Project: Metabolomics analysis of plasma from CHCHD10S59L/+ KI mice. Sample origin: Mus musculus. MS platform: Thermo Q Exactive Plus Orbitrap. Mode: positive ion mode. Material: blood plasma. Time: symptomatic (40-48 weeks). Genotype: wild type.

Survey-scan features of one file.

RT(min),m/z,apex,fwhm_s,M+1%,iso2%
10.99,239.064,5.9e6,3,9,1
10.99,255.038,5.5e6,3,10,8
11.00,149.027,2.9e6,5,-,-
11.01,104.108,3.2e6,2,5,-
11.02,189.087,2.6e7,5,7,1
11.02,171.077,2.8e6,6,9,-
11.02,217.082,1.0e8,5,9,1
11.03,166.054,2.1e7,5,6,4
11.06,344.015,2.8e6,9,-,-
11.06,346.010,4.2e7,9,-,-
11.06,302.020,5.7e6,9,10,-
11.07,293.099,5.7e6,6,11,-
11.08,347.018,6.3e6,9,-,-
11.13,104.108,4.2e6,1,5,-
11.13,162.113,2.8e6,1,7,-
11.22,148.043,4.6e6,4,-,-
11.24,104.108,2.6e6,2,5,-
11.46,293.099,6.7e7,5,12,2
11.46,160.061,2.6e6,5,8,-
11.67,442.221,4.4e6,4,20,3
11.85,412.211,2.6e6,5,19,-
11.87,347.017,2.6e6,35,-,-
11.95,424.211,3.8e6,4,20,3
12.02,412.211,1.9e7,5,18,3
12.04,476.797,8.4e6,4,56,-
12.27,462.782,1.6e7,4,55,-
12.27,167.013,3.6e6,56,-,-
12.28,125.987,2.9e6,53,-,-
12.45,398.195,3.5e6,5,17,3
12.90,434.750,2.9e6,13,49,-
13.14,112.087,4.1e6,5,6,-
13.40,156.077,2.9e7,11,-,-
13.40,110.072,1.2e7,11,-,-
13.57,175.119,8.4e7,4,7,-
13.63,349.019,9.2e6,7,12,-
13.63,288.156,3.5e6,4,13,2
13.64,351.014,3.4e6,7,13,-
14.19,126.103,4.4e6,6,7,-
14.19,109.077,2.6e6,6,7,-
14.20,185.056,3.7e6,4,8,1
14.27,291.013,3.4e6,7,9,38
14.31,288.156,3.5e6,5,13,2
14.62,147.113,3.2e7,5,7,-
14.62,130.087,1.9e7,7,-,-
14.62,84.082,4.1e6,5,-,-
14.68,203.151,2.7e6,5,10,-
15.01,170.093,8.2e6,16,-,-
15.01,203.151,5.6e6,5,-,-
15.40,187.072,5.0e6,6,7,-
15.40,161.129,2.9e6,6,7,-
15.49,177.087,6.3e6,24,-,-
15.73,170.093,8.8e6,10,8,-
15.80,147.113,3.3e6,15,6,-
16.42,258.111,1.6e8,5,9,1
16.42,515.214,3.5e6,3,17,4
16.43,104.108,5.7e6,5,-,-
16.47,198.124,3.4e6,5,10,1
17.46,303.885,8.0e6,1,7,-
17.46,104.108,4.4e6,1,6,-
17.89,189.160,9.8e6,3,9,-
17.91,242.114,2.9e6,2,11,1
17.95,177.087,4.4e6,19,7,-
18.10,293.099,4.8e6,17,-,-
18.29,141.959,1.3e7,2,3,8
18.29,182.986,1.1e7,2,5,14
18.29,159.970,5.6e6,2,3,13
18.29,113.964,4.7e6,2,2,7
18.29,104.108,3.1e6,3,5,-
